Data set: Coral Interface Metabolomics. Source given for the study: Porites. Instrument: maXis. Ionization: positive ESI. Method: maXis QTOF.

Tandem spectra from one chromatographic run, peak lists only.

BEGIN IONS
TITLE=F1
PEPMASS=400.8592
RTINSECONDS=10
80.9184 16
82.9131 9
130.0251 8
130.9416 29
131.0927 13
154.0435 6
156.0622 8
160.0021 9
160.9495 7
164.8801 48
166.0423 14
166.8714 13
174.0706 13
184.9974 9
190.0067 100
191.0086 14
192.0425 6
208.0090 8
220.0136 9
226.0502 7
227.9705 12
241.9894 7
250.7410 8
252.7405 8
262.0616 8
270.0437 8
278.7922 8
289.9503 8
END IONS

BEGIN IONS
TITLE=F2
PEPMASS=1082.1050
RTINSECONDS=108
78.0133 13
98.9051 5
144.0708 100
161.0967 47
162.1041 11
190.0535 7
233.0662 5
241.0916 12
611.2760 8
626.8206 5
710.6735 5
731.1038 9
744.5756 14
816.0324 11
843.7593 7
912.5851 7
933.4686 6
943.9745 14
944.6648 7
952.7284 9
953.0352 6
965.6136 4
END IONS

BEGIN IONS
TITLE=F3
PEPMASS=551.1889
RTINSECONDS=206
109.0466 10
207.0846 8
213.9782 8
239.2742 8
253.0998 7
265.1276 7
272.0932 7
279.9933 9
313.9065 7
322.1164 8
324.1390 9
325.0845 7
359.1624 11
360.1328 17
377.1064 8
394.1093 9
398.1845 8
403.1304 7
427.0802 8
477.5000 13
490.0789 8
506.1656 7
507.1276 7
508.8794 7
518.2087 12
523.1900 18
524.1909 17
551.1853 100
END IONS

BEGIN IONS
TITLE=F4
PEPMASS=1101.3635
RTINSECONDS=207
181.0771 11
253.0524 9
274.9930 7
331.0868 10
381.7169 8
408.0305 9
428.2805 7
446.0898 9
506.1611 7
529.2092 20
551.1976 16
551.2880 7
552.1921 8
553.2042 7
573.1697 100
573.5524 7
574.1754 29
575.1526 8
575.1694 7
816.2606 8
822.0239 10
825.1443 8
871.6159 9
875.1172 12
924.7205 10
1047.0842 7
1096.3785 9
1097.3466 15
END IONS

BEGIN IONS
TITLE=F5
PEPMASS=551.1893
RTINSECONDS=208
120.0723 19
167.0428 10
198.9864 8
204.0589 19
207.1274 8
225.0367 9
241.0825 9
247.1108 9
254.0779 12
257.0780 8
268.0487 10
286.0798 9
307.0028 8
308.1149 8
314.1236 23
327.9688 9
334.0629 9
360.1296 24
371.1044 9
391.0920 10
407.0551 15
444.6633 12
449.1261 9
461.1317 10
523.1927 38
524.1935 21
532.7213 8
551.1884 100
END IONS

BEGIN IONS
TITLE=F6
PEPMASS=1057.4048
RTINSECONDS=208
225.0666 4
321.1193 8
338.1502 15
338.3238 5
339.1481 4
431.4213 4
438.0857 5
441.3914 5
459.3875 5
483.1853 4
484.1700 5
485.2018 5
501.2156 6
501.2711 4
502.2356 6
512.1685 5
514.0582 5
529.2060 100
529.2940 5
530.2072 33
531.2150 12
551.2008 4
551.2691 4
552.1867 4
569.1901 5
683.0629 4
708.1168 4
717.7875 5
END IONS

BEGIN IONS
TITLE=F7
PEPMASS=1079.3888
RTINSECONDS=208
155.0191 6
157.0728 7
263.2115 4
336.3777 4
339.1433 5
365.1013 5
456.1678 9
459.0892 6
466.1782 4
473.2177 7
474.6675 7
529.2035 7
530.2283 5
551.1888 100
552.1924 33
552.2684 9
553.1946 13
554.2040 6
698.2228 6
777.2331 5
804.7776 4
829.1573 4
850.4249 5
856.1096 4
864.2191 6
890.0754 6
983.2993 5
1079.3879 5
END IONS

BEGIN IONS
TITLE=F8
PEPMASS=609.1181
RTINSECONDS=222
118.0551 11
132.0331 10
135.0587 18
136.0679 11
146.0493 10
190.0513 13
197.1766 11
223.9688 11
248.1002 17
260.0978 13
269.0984 15
275.1189 11
289.1315 11
293.1373 16
294.0366 11
303.1411 11
307.1150 10
321.1179 100
322.1238 24
323.1240 22
338.1507 24
339.1544 15
399.0267 11
447.1158 11
507.1107 11
520.1120 11
562.8024 13
564.0809 12
END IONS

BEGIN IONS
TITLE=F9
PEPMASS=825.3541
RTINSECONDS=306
127.0326 10
135.1047 10
175.1398 10
203.9015 10
245.2186 27
262.2486 41
263.2549 20
280.2574 20
281.2622 9
304.0911 12
322.9897 41
323.9923 15
366.0320 100
384.0424 94
385.0510 12
451.8647 10
524.2357 9
525.6339 9
528.0859 45
530.0845 11
546.1029 17
547.1281 9
602.2499 29
645.3009 10
663.3025 14
764.3074 22
765.3168 11
825.3530 13
END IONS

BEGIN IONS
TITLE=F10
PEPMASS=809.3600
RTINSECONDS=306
94.0471 10
119.0724 12
133.0972 11
247.2704 13
262.1131 13
262.2482 27
264.2579 11
280.2638 20
288.0875 18
303.0728 11
333.0031 12
349.0405 13
350.0379 100
352.0372 12
368.0438 42
368.0949 12
369.0544 16
369.2574 10
512.0975 12
513.1002 12
530.1040 15
549.2635 10
594.2429 12
599.2319 10
612.2737 12
647.3039 21
648.3085 13
779.2745 10
END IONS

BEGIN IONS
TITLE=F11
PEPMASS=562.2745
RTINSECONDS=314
84.0419 7
104.0905 7
125.0195 7
129.0572 6
132.0922 7
158.0336 7
171.0882 7
195.0049 8
202.9233 6
203.0486 9
239.1727 6
255.1280 7
265.0091 20
268.0163 6
274.2090 7
283.0163 100
284.0208 8
302.2398 12
309.2117 7
311.1408 6
320.2547 6
354.9817 6
389.2232 10
391.0175 7
421.1116 7
438.6812 9
479.5308 7
514.1260 6
END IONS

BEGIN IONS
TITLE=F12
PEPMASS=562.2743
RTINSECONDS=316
86.0883 7
118.0808 11
123.0335 8
161.0493 8
175.1003 8
185.0742 8
189.0930 7
227.1262 7
241.0363 7
283.0158 100
283.0786 7
284.0186 14
295.2063 9
302.0181 9
302.2469 10
319.2224 10
326.7928 11
337.1951 8
377.1527 8
397.2132 10
403.9170 8
408.9063 8
417.8585 7
441.0199 9
467.9484 9
493.0759 9
522.2938 9
527.2346 7
END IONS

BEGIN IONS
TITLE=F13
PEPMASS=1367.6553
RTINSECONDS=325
145.0441 3
150.0863 4
153.0576 4
159.1050 3
163.0515 5
164.1470 4
213.1008 4
215.1196 3
229.1879 9
257.1828 8
325.1114 3
331.2263 4
349.2365 15
350.2397 13
352.2557 4
493.2814 3
494.2905 3
511.2868 5
678.5507 3
691.3068 4
691.4272 4
695.3263 100
695.4080 4
695.4511 3
696.3279 25
696.4490 3
697.3276 12
698.3401 3
END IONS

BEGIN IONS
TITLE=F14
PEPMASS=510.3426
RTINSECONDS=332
84.9465 14
91.0366 18
98.9684 14
104.0933 100
105.1009 18
107.0400 14
132.0920 22
178.0974 13
188.1454 13
201.0809 13
206.9872 16
207.0901 13
208.7900 12
215.1719 13
222.1207 12
229.0143 15
234.1233 12
251.0922 12
272.2536 17
301.1445 13
330.1070 12
333.2349 16
380.1580 13
425.2209 12
461.1102 16
468.9979 13
503.9225 13
510.3379 56
END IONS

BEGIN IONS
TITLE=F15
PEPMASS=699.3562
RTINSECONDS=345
95.0736 3
105.0603 2
106.0591 3
119.0745 3
121.0503 3
158.9848 3
161.1193 3
191.0224 2
199.1548 3
233.2214 3
243.2013 2
244.2084 3
261.2125 2
262.2172 3
263.2220 3
359.2567 2
365.1434 3
366.1241 3
367.2508 3
371.2163 4
429.3180 2
497.0035 3
537.0067 3
537.2990 5
553.2689 2
626.0504 3
651.2981 3
699.3559 100
END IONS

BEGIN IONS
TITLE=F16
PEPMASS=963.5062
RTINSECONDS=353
139.0992 13
205.1526 12
228.9065 13
233.1457 12
245.1620 11
249.1529 12
252.1807 19
265.0308 12
283.1325 12
316.2144 12
317.2121 11
324.2002 12
349.1971 14
350.2005 13
374.2172 12
378.0610 13
397.2573 11
409.2405 14
412.2602 12
471.3134 13
475.2705 13
534.3416 13
564.3828 13
580.1799 12
583.0371 17
901.8759 14
926.5057 11
963.5110 100
END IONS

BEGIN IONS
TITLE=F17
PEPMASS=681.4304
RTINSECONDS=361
91.1221 11
109.0881 12
115.0266 11
145.0584 12
163.0257 11
174.8951 11
185.1337 13
201.0473 22
203.0479 11
204.0689 11
229.1409 12
239.1112 11
343.1212 22
343.1843 25
345.2028 53
346.2012 26
357.1384 11
359.2171 100
360.2196 16
365.0900 12
365.1964 11
381.1985 12
389.0662 11
397.1599 14
440.2145 12
517.1457 11
527.9331 12
561.3119 11
END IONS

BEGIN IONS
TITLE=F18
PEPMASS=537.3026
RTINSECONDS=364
93.0569 13
104.0949 14
105.0971 14
123.0271 15
132.0947 12
168.0699 12
180.0650 17
181.0186 12
201.0786 14
209.1095 14
218.0837 12
229.0934 13
235.1230 13
241.1478 14
242.2918 16
244.0522 12
247.1241 13
255.0807 12
324.7697 12
338.1052 13
340.1112 12
372.1514 12
377.2769 14
383.1104 13
383.2076 14
392.0369 14
535.3041 15
537.3037 100
END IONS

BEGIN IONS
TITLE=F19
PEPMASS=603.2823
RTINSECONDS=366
85.0181 10
109.0903 9
121.0547 9
123.0755 8
129.0596 9
147.1009 9
157.0905 8
187.1490 9
199.1044 9
201.1594 21
212.0315 9
215.0877 9
221.1059 9
242.2781 100
243.2879 22
257.2000 11
267.1677 9
267.2024 16
285.2127 15
286.2147 12
296.9887 8
318.1757 10
336.1120 9
345.2073 8
377.2997 16
383.2890 9
457.1368 8
507.1279 9
END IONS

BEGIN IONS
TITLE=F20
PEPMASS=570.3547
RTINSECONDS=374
86.0791 8
96.0610 7
104.0937 18
124.9913 12
164.0733 8
165.1139 7
184.0660 100
185.0681 21
186.0709 8
187.0837 9
205.1297 8
206.1132 8
211.1351 8
221.1059 10
253.1348 7
254.0528 9
313.2718 13
322.2736 8
336.8668 7
340.1658 7
345.7763 9
369.0856 9
389.2430 9
395.0809 7
399.2366 8
415.1366 8
424.2383 8
519.1778 8
END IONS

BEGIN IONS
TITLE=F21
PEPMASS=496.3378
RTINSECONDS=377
121.0569 11
124.9875 12
153.0282 11
158.0812 11
160.8502 11
162.0424 10
176.9678 11
184.0654 100
185.0705 14
247.0829 9
250.8123 10
252.8059 12
307.1424 13
308.7576 10
310.1809 10
312.9423 10
322.9341 10
327.2783 10
329.1690 9
331.1918 10
332.7493 10
337.2609 12
347.2102 9
411.2453 9
423.2316 10
457.0688 12
490.3432 11
494.3438 13
END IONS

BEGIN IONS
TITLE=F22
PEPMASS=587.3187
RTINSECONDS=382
121.0789 8
155.0045 7
158.9949 6
161.1202 8
179.0659 9
199.1017 8
200.0509 9
202.0692 9
203.0613 8
244.1856 11
260.9913 6
262.0843 7
270.0577 8
316.1543 6
328.7726 7
372.1742 6
375.1060 7
390.2557 8
414.2543 7
421.2222 8
428.8901 7
456.6866 8
460.2108 9
461.1495 7
481.1302 6
501.0690 10
510.2037 10
587.3174 100
END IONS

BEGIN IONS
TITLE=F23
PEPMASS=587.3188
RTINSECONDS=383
100.0675 13
103.0386 10
133.0745 15
133.0895 9
158.0614 12
202.0608 10
211.0602 10
222.9278 10
225.1565 12
225.9507 10
227.1296 13
231.1347 12
252.0892 9
275.2837 13
294.0160 12
313.2522 11
313.2815 10
328.7728 13
337.1099 11
337.1774 11
342.7816 12
352.1788 13
357.1353 9
427.1671 12
445.2849 9
474.6642 9
489.1077 13
587.3126 100
END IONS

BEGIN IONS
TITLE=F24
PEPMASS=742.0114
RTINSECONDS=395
83.9508 5
104.0940 43
105.1010 6
140.0573 5
288.9282 6
312.1760 7
341.8765 7
394.2948 8
401.2407 5
445.2621 26
447.2872 6
464.3261 8
465.3419 5
482.3630 17
489.2036 6
496.3787 5
501.3359 11
501.9480 6
503.5794 5
503.9229 6
504.2577 6
504.3401 100
504.4119 7
505.3425 38
506.3551 8
507.7992 5
602.4330 6
688.3419 5
END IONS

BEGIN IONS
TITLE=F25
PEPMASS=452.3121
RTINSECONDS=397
80.9594 14
81.0525 10
85.0162 12
89.0464 11
98.0827 30
98.9721 21
123.0821 9
124.9862 10
142.0596 15
149.0167 12
159.1101 11
165.0781 11
201.0784 12
253.2676 9
279.1193 10
280.2942 100
281.2995 17
282.8213 10
283.1791 10
295.0459 14
298.3021 15
299.3077 11
309.1628 8
378.2747 13
385.2060 11
398.2957 10
413.1179 13
452.3115 9
END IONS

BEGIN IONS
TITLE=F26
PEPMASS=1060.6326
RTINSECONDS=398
104.0959 17
221.2300 9
310.1143 11
324.7729 9
352.2082 9
371.1608 9
392.2339 11
397.2411 10
467.1448 11
482.3571 100
482.4276 8
482.6877 14
483.3620 32
483.4698 8
504.3404 80
505.3444 22
507.1636 11
562.2861 9
588.2513 8
603.2727 11
646.3816 8
679.2347 9
694.3942 9
706.4012 8
709.4087 10
852.5255 9
963.6766 9
1058.5267 8
END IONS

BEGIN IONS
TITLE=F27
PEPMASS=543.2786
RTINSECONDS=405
89.0821 12
98.9745 10
113.0502 13
133.0720 16
146.9659 11
147.0053 79
148.0079 12
157.0929 10
165.0175 100
176.0592 10
185.0689 10
192.0018 11
201.0417 10
207.1419 10
218.0629 9
230.0658 12
237.9999 10
244.9837 10
306.7697 10
377.3074 10
386.1820 10
388.0007 11
407.1798 12
429.2673 14
488.3417 10
530.3570 9
533.3690 10
543.2738 22
END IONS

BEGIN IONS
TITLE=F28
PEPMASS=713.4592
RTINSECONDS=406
122.0587 8
135.0055 10
136.1792 7
149.0120 7
168.0313 7
222.1271 6
337.1074 12
363.2112 100
364.2146 21
365.2008 7
371.1593 9
372.1705 7
373.2317 54
373.2706 7
374.2338 33
375.2437 7
397.2352 17
398.2231 8
401.1538 7
432.6779 7
447.0568 7
483.1033 7
490.1149 7
546.0924 7
561.1528 7
643.0712 7
654.4735 7
656.4176 8
END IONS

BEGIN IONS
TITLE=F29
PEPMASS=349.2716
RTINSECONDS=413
95.0764 8
109.0541 14
110.0580 8
112.0673 7
114.0225 9
117.0613 8
119.0762 15
121.0897 9
122.0630 8
123.0702 43
124.0700 9
126.8400 9
131.0761 16
134.0945 9
135.0767 10
137.0854 8
139.0640 7
145.0921 12
149.0459 8
157.0556 8
179.1363 100
180.1369 11
181.1013 8
193.1515 10
239.1667 8
293.2122 7
313.2519 10
349.2715 23
END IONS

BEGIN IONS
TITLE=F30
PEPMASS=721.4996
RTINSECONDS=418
203.1786 3
208.9227 2
214.1589 2
328.1856 2
344.2148 2
353.2488 4
353.9530 2
355.2231 18
355.2782 3
356.2260 4
357.2256 2
363.2888 2
366.1398 2
371.1597 5
371.2532 100
371.3106 3
372.2164 2
372.2568 31
372.3278 4
373.2567 2
375.2492 5
377.2577 2
385.2344 2
387.2221 3
389.2637 59
390.2696 15
391.2650 3
395.1169 2
END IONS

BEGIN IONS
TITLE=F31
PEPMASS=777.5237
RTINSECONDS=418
80.9327 9
123.0690 9
133.0768 11
209.0693 9
229.0661 7
341.2560 8
353.2390 10
371.2527 8
372.2582 8
387.2184 13
392.4464 8
393.2354 85
394.2368 25
399.2538 12
406.2464 7
407.1723 7
409.1860 7
410.2789 8
411.2465 100
412.2483 30
413.1657 8
414.6917 7
415.2776 12
427.2176 10
449.1903 8
481.2787 7
744.4640 7
759.4705 8
END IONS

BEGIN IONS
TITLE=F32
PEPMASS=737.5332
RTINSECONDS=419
107.0813 1
184.0562 1
267.7953 1
278.9900 1
303.1954 2
321.9991 1
338.9462 1
353.2426 2
369.2103 3
371.1635 2
371.2533 100
372.2565 28
373.2566 3
387.2198 7
388.0950 1
388.2255 2
388.9060 1
389.1732 1
389.2642 93
390.2667 28
391.2691 3
392.2830 2
393.2360 4
399.2506 2
405.2229 2
406.2313 3
540.9019 2
584.2041 1
END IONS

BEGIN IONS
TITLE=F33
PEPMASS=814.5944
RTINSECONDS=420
106.0079 3
127.0773 3
154.9999 5
294.3116 7
295.3154 4
302.6955 3
312.3213 7
312.3761 3
313.3230 5
314.1000 3
349.2692 64
350.2744 29
367.7269 3
371.2562 4
372.2503 4
392.2941 5
423.2863 8
445.2585 4
448.3191 13
449.3185 3
450.3259 3
466.3276 100
467.3297 34
468.3278 7
488.3082 9
489.3139 3
510.3286 3
511.2855 3
END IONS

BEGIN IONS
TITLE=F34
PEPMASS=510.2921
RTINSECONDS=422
98.9724 15
104.0965 8
105.0582 18
124.9246 13
133.0879 7
142.9613 11
146.9802 10
156.0058 9
162.8429 8
167.9719 46
174.0102 9
175.0528 8
179.9579 8
184.0650 10
185.9794 10
253.1123 8
290.8606 9
296.9301 11
309.1905 9
326.1640 10
393.2374 19
449.2375 100
450.2492 12
451.2375 18
467.2430 14
468.2492 8
469.2606 8
510.2955 22
END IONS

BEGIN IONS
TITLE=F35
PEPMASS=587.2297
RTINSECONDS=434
149.0557 4
329.2417 4
413.2274 5
425.2136 7
425.2710 5
455.2174 7
456.2326 7
481.1983 6
482.2071 10
483.2170 21
484.2214 13
487.2131 7
488.2186 6
497.1858 8
499.2115 5
500.2146 6
511.2161 21
512.2107 9
515.2390 5
516.2473 5
527.2085 21
528.2139 11
529.2090 8
530.3666 5
543.2342 26
544.2417 11
545.2581 9
587.2292 100
END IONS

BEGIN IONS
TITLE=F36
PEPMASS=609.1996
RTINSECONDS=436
118.0703 7
121.0899 9
136.0540 7
143.0996 8
151.0356 8
249.1460 7
275.1156 6
279.2061 7
329.2150 9
379.1133 7
381.2349 14
439.8527 6
479.2009 7
532.1702 27
533.1768 19
534.1750 13
549.1770 100
550.1789 40
551.1787 11
552.1780 6
567.1909 9
568.1905 7
591.1855 18
591.2408 7
592.1784 11
592.2670 9
593.1942 23
609.1934 20
END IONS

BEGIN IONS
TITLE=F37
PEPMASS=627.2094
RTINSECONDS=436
114.9118 12
157.1206 11
159.1254 11
195.1275 11
208.8596 10
244.9910 13
371.2049 14
416.4505 11
472.2162 12
477.1872 24
478.2033 27
503.1678 16
504.1877 10
505.1729 19
506.1896 12
507.1785 18
521.1838 15
521.7454 11
530.1107 11
532.1630 12
549.1783 100
550.1760 31
551.1770 33
552.1903 11
565.2158 13
591.1840 11
607.2380 10
627.2111 16
END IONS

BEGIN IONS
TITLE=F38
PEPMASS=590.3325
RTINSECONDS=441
86.0812 9
104.0948 72
122.0917 7
146.9781 8
171.0572 11
198.9615 8
205.0388 10
211.0977 10
231.1104 8
265.2737 7
288.9860 7
311.2519 7
317.0316 9
386.1746 7
401.2731 8
473.3012 100
474.3011 54
474.4042 9
475.2983 9
512.2222 11
513.1851 12
527.1989 11
527.3221 8
532.3715 51
533.3737 18
543.2339 7
563.2171 8
588.2364 15
END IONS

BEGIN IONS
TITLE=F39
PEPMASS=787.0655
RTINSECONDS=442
85.9483 11
104.0947 7
304.2925 7
318.1192 8
341.1751 6
353.3772 8
357.2372 6
397.2336 8
413.1686 7
470.3430 6
473.2979 22
474.3050 7
485.0800 6
486.2256 14
495.2507 7
505.3481 6
510.3879 7
532.3721 100
533.3738 23
534.3753 18
590.3328 7
592.3504 9
594.3376 7
606.2994 12
671.3860 7
711.2344 10
742.2850 6
784.5948 7
END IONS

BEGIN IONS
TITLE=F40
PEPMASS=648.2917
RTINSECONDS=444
104.0952 41
105.0931 13
145.0515 14
146.9685 10
149.0460 11
164.0786 10
184.9258 11
215.1346 11
250.7937 12
299.9287 11
314.2170 11
323.0024 10
326.1971 12
338.1067 15
341.1826 10
347.1921 30
348.2014 11
459.0894 15
473.2980 100
474.3079 26
475.3064 23
490.2118 12
504.3434 11
513.2303 11
532.3773 56
533.3824 23
553.3399 12
646.4654 11
END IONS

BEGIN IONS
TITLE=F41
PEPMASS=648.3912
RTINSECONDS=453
107.0718 33
121.0943 19
133.0929 19
144.0883 16
157.0982 26
169.0948 22
209.0896 15
209.1312 20
211.1422 27
219.1126 16
225.1580 15
227.1418 16
237.1571 21
256.1202 15
261.1458 15
277.1869 20
307.1569 16
339.1736 17
353.1907 17
440.2657 15
473.2593 21
532.3842 15
535.3245 24
553.3300 100
554.3351 39
555.3336 16
613.3461 55
635.3350 30
END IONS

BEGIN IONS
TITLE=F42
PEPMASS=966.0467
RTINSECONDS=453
123.0316 12
148.1930 13
149.0850 22
181.1150 12
275.1487 13
333.2370 14
335.2198 14
335.2517 41
336.1446 15
337.1035 80
337.2703 13
338.1106 27
338.2443 13
399.2969 12
517.3169 21
553.3293 50
554.3380 32
555.1982 16
555.3550 14
556.3323 14
613.3514 19
622.7932 12
631.3569 14
653.3465 100
653.8284 13
654.3516 31
655.3423 17
852.4749 13
END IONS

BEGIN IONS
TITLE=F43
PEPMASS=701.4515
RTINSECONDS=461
143.0782 6
165.0910 9
200.8532 7
254.8173 6
255.0553 8
281.1225 9
305.1289 7
311.2885 10
347.3013 10
349.2638 8
351.2094 7
366.9085 6
371.1666 6
371.2553 10
372.1638 8
373.2078 100
374.2139 36
375.2224 13
399.3284 8
408.2319 7
436.2038 8
528.1990 8
528.7565 8
598.1383 10
638.2662 9
642.2045 8
645.3315 7
698.5079 6
END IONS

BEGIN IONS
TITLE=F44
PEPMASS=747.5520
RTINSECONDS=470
118.0755 4
153.0529 4
161.0899 4
222.1418 4
254.8195 6
313.0128 5
319.2085 4
364.7297 5
367.7848 6
369.7777 5
370.7366 7
371.7754 6
372.7338 13
374.7418 7
381.2486 6
385.2671 100
386.2721 19
387.2789 6
425.7379 4
427.7385 5
428.7027 8
430.6892 5
432.6935 4
441.2291 5
442.2486 5
481.7015 6
486.3197 4
621.4091 6
END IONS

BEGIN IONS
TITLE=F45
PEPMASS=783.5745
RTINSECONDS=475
137.0483 2
164.0251 1
164.9123 1
193.1359 1
219.1330 1
233.1823 1
243.3012 1
260.8084 1
270.7967 1
363.2940 2
364.2874 2
369.2044 2
371.3082 1
375.2258 2
375.9074 1
376.2314 1
385.2695 14
386.2713 3
387.2730 2
403.0084 1
403.2109 2
403.2799 100
403.3478 3
404.2832 27
405.2887 7
405.3514 2
406.7525 2
780.5413 1
END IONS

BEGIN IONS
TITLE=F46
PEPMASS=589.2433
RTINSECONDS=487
103.9912 9
121.0941 14
141.0638 7
254.0623 9
316.7695 7
349.2708 7
445.1795 8
455.3449 7
457.2133 8
470.2183 7
471.1997 8
485.2264 8
489.2381 7
505.2293 7
507.2755 9
513.2244 7
514.1984 9
514.2344 7
528.1162 7
530.2299 22
531.2913 8
533.2520 10
533.3644 7
550.4066 8
561.2318 7
587.2274 20
587.2779 8
589.2433 100
END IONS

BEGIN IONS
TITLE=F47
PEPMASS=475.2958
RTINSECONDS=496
125.0597 12
140.0599 13
140.8893 10
147.1010 9
151.0086 12
164.1447 11
169.0869 19
190.1143 12
210.1140 15
233.1883 10
251.0423 100
252.0450 10
264.1126 13
271.1958 11
307.1054 43
308.1081 21
309.1247 11
315.1090 14
325.1136 13
337.1152 12
359.1780 11
363.1697 33
364.1685 24
372.2357 10
403.2427 10
428.3058 14
460.2792 11
473.3051 10
END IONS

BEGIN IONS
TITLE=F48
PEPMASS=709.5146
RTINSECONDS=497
179.1698 9
188.0368 7
196.0921 6
197.0621 12
201.1434 9
216.0539 8
273.9132 9
297.1705 8
311.8183 7
337.1138 10
339.2172 6
343.0061 6
359.1366 6
363.2931 6
366.1967 7
377.2408 100
378.2459 30
378.2917 6
379.2426 6
379.3028 6
381.2949 9
391.0102 8
475.1882 9
490.1368 7
500.3645 6
533.2051 6
587.2220 6
631.1838 6
END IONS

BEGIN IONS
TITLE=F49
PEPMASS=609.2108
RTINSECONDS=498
83.0715 20
85.0152 60
152.0927 16
168.0260 18
181.1147 20
204.1430 18
219.1917 15
221.2124 18
239.2365 35
271.1138 16
297.1969 35
310.8640 18
327.2238 100
328.2206 32
339.2096 15
377.2415 29
470.2392 15
511.3806 16
523.2169 15
532.1807 17
533.1953 20
534.1995 15
555.1760 21
562.1982 16
565.2310 16
588.2335 27
595.5541 18
607.4448 15
END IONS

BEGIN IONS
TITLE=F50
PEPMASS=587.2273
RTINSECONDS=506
109.0879 8
121.0876 8
133.0910 8
144.0762 8
147.0045 9
157.0937 9
158.0950 10
161.1328 8
171.1083 10
177.1451 8
181.0907 10
197.1283 18
207.1106 12
223.1355 9
227.1738 8
235.1396 8
236.1451 9
274.1682 9
277.1940 9
315.2042 10
449.2335 15
483.2116 13
484.2277 14
499.2084 10
511.2155 12
528.2101 14
543.2368 23
587.2297 100
END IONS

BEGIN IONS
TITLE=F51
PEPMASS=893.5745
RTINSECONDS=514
107.0443 7
113.0840 9
145.8930 7
184.1263 7
189.0576 7
198.8521 7
202.2557 8
237.0166 6
253.9262 7
337.1589 9
339.2463 11
381.3573 7
403.9973 10
407.2081 8
472.6565 7
484.3446 9
485.2440 7
510.2620 10
511.2818 9
511.3987 7
517.8201 7
657.1814 7
658.5938 8
680.4272 7
739.4333 9
795.7253 7
833.5540 7
893.5743 100
END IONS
